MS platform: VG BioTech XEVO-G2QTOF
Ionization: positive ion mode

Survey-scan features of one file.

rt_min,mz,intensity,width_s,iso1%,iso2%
2.49,179.034,2.7e2,4,-,-
2.49,148.059,2.2e2,3,-,-
2.49,211.096,2.1e2,2,-,-
2.49,681.213,1.4e2,4,-,-
2.49,112.018,1.7e2,4,-,-
2.49,147.029,1.3e2,2,-,-
2.49,181.085,1.3e2,2,-,-
2.51,130.006,3.2e2,4,-,-
2.51,179.031,3.1e2,4,-,-
2.51,130.048,2.0e2,5,-,-
2.51,111.982,1.4e2,2,-,-
2.51,725.189,1.2e2,3,-,-
2.52,337.090,1.8e2,3,-,-
2.53,235.142,4.3e2,1,-,-
2.53,182.985,2.8e2,1,-,-
2.53,115.075,1.7e2,1,-,-
2.54,454.196,1.6e2,3,-,-
2.54,153.124,1.4e2,2,-,-
2.54,128.950,3.2e2,7,-,-
2.54,387.205,1.9e2,2,-,-
2.54,355.109,1.7e2,1,-,-
2.55,154.990,1.6e2,6,-,-
2.55,305.100,1.4e2,2,-,-
2.56,212.067,2.8e2,4,-,-
2.56,709.193,1.2e2,3,-,-
2.56,209.153,2.9e2,1,-,-
2.56,156.965,1.9e2,3,-,-
2.56,954.340,1.6e2,3,-,-
2.56,474.101,1.5e2,2,-,-
2.57,707.183,2.3e2,1,-,-
2.57,105.067,1.6e2,2,-,-
2.57,413.082,3.9e2,3,-,-
2.57,281.097,3.0e2,2,-,-
2.57,194.055,2.2e2,3,-,-
2.57,343.218,2.0e2,2,-,-
2.57,428.037,1.6e2,3,-,-
2.57,337.098,1.3e2,3,-,-
2.57,135.101,4.7e2,1,-,-
2.57,163.042,2.9e2,3,-,-
2.57,137.061,2.3e2,3,-,-
2.57,177.056,2.2e2,3,-,-
2.58,163.034,2.2e2,3,-,-
2.58,122.099,1.7e2,2,-,-
2.58,339.054,1.5e2,3,-,-
2.58,139.075,1.3e2,6,-,-
2.59,341.137,1.7e2,2,-,-
2.59,314.177,1.3e2,2,-,-
2.59,168.060,2.8e2,2,-,-
2.59,129.018,2.2e2,3,-,-
2.59,154.987,2.0e2,1,-,-
2.59,371.102,1.3e2,2,-,-
2.60,168.068,3.6e2,2,-,-
2.60,375.099,1.7e2,2,-,-
2.60,315.131,1.2e2,2,-,-
2.60,179.033,4.0e2,3,-,-
2.60,499.152,2.6e2,2,36,-
2.60,341.144,1.7e2,3,-,-
2.60,154.991,2.6e2,7,-,-
2.60,202.951,2.3e2,4,-,-
2.60,140.072,1.3e2,1,-,-
2.60,89.504,1.2e2,3,-,-
2.61,177.052,3.0e2,1,-,-
2.61,146.115,2.4e2,3,-,-
2.61,484.207,1.9e2,2,-,-
2.61,792.295,1.6e2,2,-,-
2.61,369.084,1.9e2,3,-,-
2.61,130.047,1.2e2,1,-,-
2.61,517.142,4.3e2,1,-,-
2.61,519.161,3.7e2,1,-,-
2.61,355.099,2.9e2,1,-,-
2.61,303.136,2.1e2,1,-,-
2.61,707.170,1.3e2,3,-,-
2.62,110.020,3.0e2,5,-,-
2.62,182.986,2.8e2,2,-,-
2.62,130.006,2.7e2,3,-,-
2.62,141.959,2.5e2,6,-,-
2.62,195.068,2.2e2,2,-,-
2.62,484.198,1.7e2,3,-,-
2.62,113.060,1.6e2,2,-,-
2.62,984.360,1.5e2,2,-,-
2.62,474.105,3.6e2,2,-,-
2.62,169.977,2.9e2,3,-,-
2.62,146.119,2.2e2,2,-,-
2.62,148.057,1.2e2,7,-,-
2.62,273.054,2.1e2,5,-,-
2.62,520.150,1.7e2,8,-,-
2.62,502.143,1.5e2,3,-,-
2.62,157.050,1.4e2,1,-,-
2.63,258.133,3.9e2,2,-,-
2.63,691.195,2.5e2,2,-,-
2.63,229.153,2.1e2,3,-,-
2.63,153.092,1.7e2,2,-,-
2.63,147.933,1.7e2,2,-,-
2.63,501.140,1.7e2,3,-,-
2.63,111.983,1.5e2,1,-,-
2.63,193.071,4.8e2,2,-,-
2.63,335.119,1.8e2,1,-,-
2.63,295.076,1.6e2,2,-,-
2.63,341.068,1.3e2,1,-,-
2.63,345.133,1.8e2,2,-,-
2.63,169.981,1.7e2,2,-,-
2.64,115.078,1.4e2,2,-,-
2.64,339.068,1.3e2,6,-,-
2.65,519.146,4.2e2,6,-,-
2.65,736.666,2.2e2,5,130,-
2.65,747.128,1.4e2,4,-,-
2.65,374.078,1.3e2,7,-,-
2.66,164.042,4.6e2,5,-,-
2.66,323.056,3.6e2,7,-,-
2.66,804.149,3.4e2,9,-,-
2.66,130.969,1.5e2,8,-,-
2.66,535.142,1.3e2,8,-,-
2.70,735.153,3.9e2,6,-,-
2.70,745.124,2.2e2,7,-,-
2.70,533.134,1.9e2,9,-,-
2.70,723.162,1.7e2,6,-,-
2.70,724.223,1.6e2,16,-,-
2.70,734.145,1.5e2,6,-,-
2.70,745.155,1.4e2,12,-,-
2.72,394.590,2.6e2,14,-,-
2.73,774.190,1.4e2,7,-,-
2.74,808.088,4.4e2,7,-,-
2.74,1116.215,3.7e2,7,-,-
2.74,1117.204,3.4e2,9,-,-
2.74,157.048,3.3e2,12,-,-
2.74,762.089,3.2e2,3,45,-
2.74,1090.721,2.2e2,7,-,-
2.74,731.179,1.8e2,8,-,-
2.74,158.117,1.2e2,9,-,-
2.76,1419.375,3.7e2,10,-,-
2.76,386.598,3.6e2,3,-,-
2.76,720.183,3.5e2,13,-,-
2.76,382.059,3.1e2,3,-,-
2.76,1089.247,3.1e2,11,125,-
2.76,804.125,3.1e2,11,-,-
2.76,763.123,2.8e2,10,-,-
2.76,754.260,2.6e2,8,-,-
2.76,807.168,2.5e2,11,-,-
2.76,139.037,2.4e2,10,-,-
2.76,728.174,2.2e2,10,-,-
2.76,1468.293,2.1e2,3,-,-
2.76,175.060,2.0e2,17,-,-
2.76,166.085,2.0e2,5,-,-
2.76,403.069,1.6e2,14,-,-
2.76,403.083,1.5e2,21,-,-
2.76,734.632,1.5e2,10,-,-
2.76,718.132,1.4e2,10,-,-
2.78,725.197,2.9e2,12,-,-
2.78,737.144,2.8e2,5,-,-
2.78,245.078,2.6e2,10,-,-
2.78,913.701,1.4e2,4,-,-
2.78,162.056,1.4e2,9,-,-
2.82,403.569,3.3e2,10,-,-
2.82,724.179,1.9e2,19,-,-
2.83,151.075,1.4e2,7,-,-
2.84,345.127,3.9e2,5,-,-
2.84,469.113,3.1e2,13,-,-
2.84,137.059,2.8e2,5,-,-
2.84,327.124,2.2e2,6,-,-
2.86,190.085,3.7e2,5,-,-
2.86,344.114,3.6e2,10,-,-
2.86,689.169,3.3e2,5,-,-
2.86,803.141,3.2e2,6,-,-
2.86,313.067,3.2e2,8,-,-
2.86,1420.378,2.4e2,9,-,-
2.86,1413.352,2.3e2,8,-,-
2.86,110.018,2.2e2,13,-,-
2.86,531.101,1.7e2,8,-,-
2.86,1063.284,1.6e2,14,-,-
2.86,338.099,1.3e2,12,-,-
2.88,659.161,3.9e2,4,-,-
2.88,748.148,2.6e2,7,-,-
2.88,531.115,2.4e2,8,-,-
2.88,1443.822,2.3e2,8,-,-
2.88,174.089,2.3e2,5,-,-
2.88,386.605,2.2e2,9,-,-
2.88,661.178,2.0e2,9,-,-
2.88,382.067,1.9e2,9,-,-
2.88,720.172,1.8e2,19,-,-
2.88,694.213,1.7e2,17,-,-
2.88,205.116,1.6e2,8,-,-
2.88,130.063,1.5e2,5,-,-
2.88,533.128,1.5e2,13,-,-
2.88,1091.739,1.3e2,8,-,-
2.88,225.137,1.3e2,11,-,-
2.88,1074.270,1.3e2,9,-,-
2.91,245.083,2.7e2,8,-,-
2.91,722.193,1.4e2,7,-,-
2.96,135.043,3.7e2,3,-,-
2.96,723.173,2.8e2,8,-,-
2.96,129.052,2.4e2,10,-,-
2.96,387.101,1.9e2,19,-,-
2.98,139.038,3.4e2,7,-,-
2.98,396.129,2.8e2,6,-,-
2.98,157.051,2.3e2,2,-,-
2.98,449.043,2.2e2,4,-,-
2.98,309.090,2.1e2,3,-,-
2.98,171.991,1.9e2,10,-,-
2.98,151.038,1.8e2,3,-,-
2.98,371.098,1.6e2,8,-,-
2.99,341.137,3.2e2,4,-,-
2.99,180.101,3.0e2,4,-,-
2.99,387.206,2.8e2,16,-,-
2.99,209.149,1.5e2,8,-,-
2.99,372.114,1.4e2,10,-,-
3.00,387.201,2.4e2,5,-,-
3.00,692.167,1.8e2,4,-,-
3.00,595.270,1.7e2,10,-,-
3.00,273.066,1.3e2,6,-,-
3.01,708.197,3.1e2,2,-,-
3.01,577.150,2.2e2,4,-,-
3.01,535.135,2.1e2,3,-,-
3.01,711.215,2.1e2,6,-,-
3.01,318.153,1.9e2,2,-,-
3.01,193.069,1.5e2,9,-,-
3.02,130.966,2.3e2,5,-,-
3.03,443.232,3.3e2,7,-,-
3.04,443.223,4.5e2,5,-,-
3.04,1064.281,3.0e2,10,-,-
3.08,338.092,3.7e2,6,-,-
3.08,728.176,3.1e2,6,-,-
3.08,561.107,3.0e2,6,-,-
3.08,270.005,2.5e2,6,-,-
3.08,1063.270,2.3e2,8,-,-
3.08,735.138,1.8e2,9,-,-
3.08,735.163,1.7e2,10,-,-
3.10,913.211,4.3e2,7,108,-
3.10,543.123,2.6e2,8,-,-
3.10,523.729,2.4e2,7,-,-
3.10,731.159,2.1e2,12,-,-
3.12,354.088,4.5e2,6,-,-
3.12,543.634,4.4e2,7,88,-
3.12,374.076,2.3e2,10,-,-
3.12,720.189,1.4e2,4,-,-
3.13,153.091,3.7e2,6,-,-
3.13,762.117,2.1e2,10,-,-
3.13,139.040,2.1e2,8,-,-
3.13,580.750,1.3e2,7,-,-
3.13,207.136,1.2e2,6,-,-
3.15,273.061,3.8e2,7,-,-
3.15,371.103,3.7e2,6,-,-
3.15,125.096,1.5e2,11,-,-
3.16,708.182,2.3e2,6,-,-
3.16,454.025,1.7e2,10,-,-
3.16,179.030,1.5e2,8,-,-
3.16,135.046,1.4e2,5,-,-
3.20,871.230,3.6e2,8,-,-
3.20,443.209,3.0e2,5,-,-
3.20,443.233,2.9e2,6,-,-
3.20,607.147,2.4e2,6,-,-
3.20,288.015,2.0e2,8,-,-
3.20,295.063,1.6e2,13,-,-
3.20,444.218,1.2e2,6,-,-
3.21,183.106,1.2e2,5,-,-
3.22,443.224,2.9e2,8,-,-
3.23,366.165,2.9e2,2,-,-
3.23,675.182,1.4e2,8,-,-
3.23,1063.282,1.3e2,4,-,-
3.23,339.105,1.3e2,5,-,-
3.24,308.088,1.5e2,5,-,-
3.24,188.955,1.4e2,8,-,-
3.24,694.202,1.3e2,9,-,-
3.24,149.928,1.2e2,3,-,-
3.25,169.085,2.3e2,3,-,-
3.25,123.079,2.0e2,4,-,-
3.25,127.074,2.0e2,16,-,-
3.25,137.095,1.8e2,3,-,-
3.25,186.952,1.4e2,3,-,-
3.25,375.149,1.2e2,3,-,-
3.25,694.279,1.2e2,6,-,-
3.25,110.019,3.2e2,10,-,-
3.25,130.007,2.6e2,11,-,-
3.25,182.982,2.0e2,12,-,-
3.25,130.051,1.6e2,16,-,-
3.26,354.098,1.9e2,6,-,-
3.26,238.055,1.5e2,9,-,-
3.26,711.207,1.5e2,3,-,-
3.26,481.170,1.4e2,8,-,-
3.26,137.059,1.4e2,3,-,-
3.26,148.059,1.4e2,13,-,-
3.28,128.951,2.1e2,4,-,-
3.28,295.115,1.4e2,5,-,-
3.28,206.076,1.4e2,6,-,-
3.30,535.139,2.8e2,6,50,-
3.30,294.115,2.5e2,3,-,-
3.30,147.116,2.5e2,6,-,-
3.30,130.966,2.2e2,12,-,-
3.30,145.048,1.9e2,10,-,-
3.30,357.119,1.7e2,5,-,-
3.30,113.964,1.4e2,10,-,-
3.30,359.151,1.3e2,6,-,-
3.30,147.043,3.7e2,5,-,-
3.30,955.291,2.2e2,6,-,-
3.30,345.134,1.6e2,6,-,-
3.30,165.090,1.2e2,7,-,-
3.34,186.957,2.6e2,6,-,-
3.34,141.960,2.4e2,4,-,-
3.34,157.998,2.3e2,4,-,-
3.34,191.071,1.8e2,4,-,-
3.34,705.167,1.4e2,6,-,-
3.35,197.122,2.1e2,3,-,-
3.35,130.009,1.7e2,8,-,-
3.36,427.177,3.0e2,9,-,-
3.36,803.206,2.0e2,7,-,-
3.36,181.123,1.6e2,9,-,-
3.36,151.036,1.3e2,12,-,-
3.37,534.196,3.1e2,8,-,-
3.37,182.985,2.2e2,8,-,-
3.37,469.142,1.9e2,8,-,-
3.37,167.106,1.9e2,5,-,-
3.37,158.006,1.7e2,4,-,-
3.38,427.170,2.5e2,7,-,-
3.38,747.167,2.4e2,5,-,-
3.38,133.100,2.0e2,7,-,-
3.38,151.111,1.9e2,11,-,-
3.40,227.160,3.8e2,7,-,-
3.40,515.121,3.5e2,10,33,-
3.40,167.142,3.3e2,4,-,-
3.40,111.045,2.5e2,4,-,-
3.42,730.186,3.4e2,8,-,-
3.42,580.269,3.4e2,9,-,-
3.42,341.133,3.1e2,16,-,-
3.42,528.283,2.1e2,6,-,-
3.42,373.136,2.0e2,4,-,-
3.42,601.085,1.7e2,7,-,-
3.42,535.193,1.6e2,6,-,-
3.44,165.092,1.2e2,16,-,-
3.47,123.078,4.8e2,5,-,-
3.47,151.075,1.6e2,9,-,-
3.49,119.084,3.3e2,6,-,-
3.49,95.084,3.1e2,5,-,-
3.49,430.228,2.4e2,4,-,-
3.49,137.095,2.3e2,3,-,-
3.49,121.101,1.3e2,7,-,-
3.49,149.931,1.2e2,12,-,-
3.51,130.964,2.5e2,11,-,-
3.51,131.085,2.5e2,3,-,-
3.51,459.204,2.0e2,9,-,-
3.51,510.186,1.3e2,6,-,-
3.52,451.126,4.2e2,8,-,-
3.53,319.047,4.4e2,2,-,-
3.53,571.184,3.8e2,9,60,-
3.53,273.074,2.9e2,3,-,-
3.53,435.128,2.2e2,5,-,-
3.54,177.052,2.2e2,6,-,-
3.54,143.038,1.5e2,5,-,-
3.56,534.199,2.8e2,5,-,-
3.56,871.219,2.1e2,5,-,-
3.56,871.259,1.7e2,6,-,-
3.57,337.088,4.6e2,6,-,-
3.57,465.099,2.8e2,4,-,-
3.57,463.153,1.2e2,9,-,-
3.57,627.156,2.5e2,8,-,-
3.57,707.183,2.5e2,4,-,-
3.57,169.975,2.4e2,6,-,-
3.57,375.143,2.3e2,4,-,-
3.57,186.955,1.9e2,8,-,-
3.57,183.099,1.6e2,15,-,-
3.57,154.989,1.4e2,4,-,-
3.57,179.106,1.3e2,5,-,-
3.60,225.143,2.6e2,4,-,-
3.60,227.163,1.6e2,5,-,-
3.60,387.211,1.4e2,5,-,-
3.61,345.136,4.3e2,8,-,-
3.61,803.200,3.8e2,5,32,-
3.61,319.114,3.6e2,3,-,-
3.61,339.112,2.4e2,3,-,-
3.61,889.259,1.3e2,5,-,-
3.61,110.018,4.0e2,6,-,-
3.61,709.187,3.0e2,6,-,-
3.61,503.189,3.0e2,3,-,-
3.61,205.084,2.7e2,4,-,-
3.61,225.168,1.8e2,4,-,-
3.61,326.213,1.6e2,3,-,-
3.61,604.277,1.4e2,4,-,-
3.61,351.113,1.3e2,2,-,-
3.61,691.187,1.2e2,4,-,-
3.61,563.697,1.2e2,3,-,-
3.62,209.153,3.4e2,6,-,-
3.62,130.007,2.6e2,11,-,-
3.62,211.132,1.7e2,4,-,-
3.62,225.152,3.4e2,2,-,-
3.62,409.124,2.3e2,2,-,-
3.62,143.039,1.7e2,2,-,-
3.62,199.133,1.4e2,2,-,-
3.63,889.235,1.7e2,2,-,-
3.63,311.133,1.5e2,2,-,-
3.64,534.676,3.5e2,4,-,-
3.64,110.021,3.2e2,4,-,-
3.64,155.110,1.7e2,3,-,-
3.64,197.118,1.6e2,2,-,-
3.64,834.283,1.9e2,3,-,-
3.64,308.090,1.8e2,7,-,-
3.64,223.125,1.5e2,2,-,-
3.65,154.986,1.6e2,2,-,-
3.65,666.220,3.2e2,4,-,-
3.65,171.021,2.5e2,2,-,-
3.65,871.245,1.6e2,4,-,-
3.65,707.170,1.3e2,3,-,-
3.66,636.248,4.2e2,4,-,-
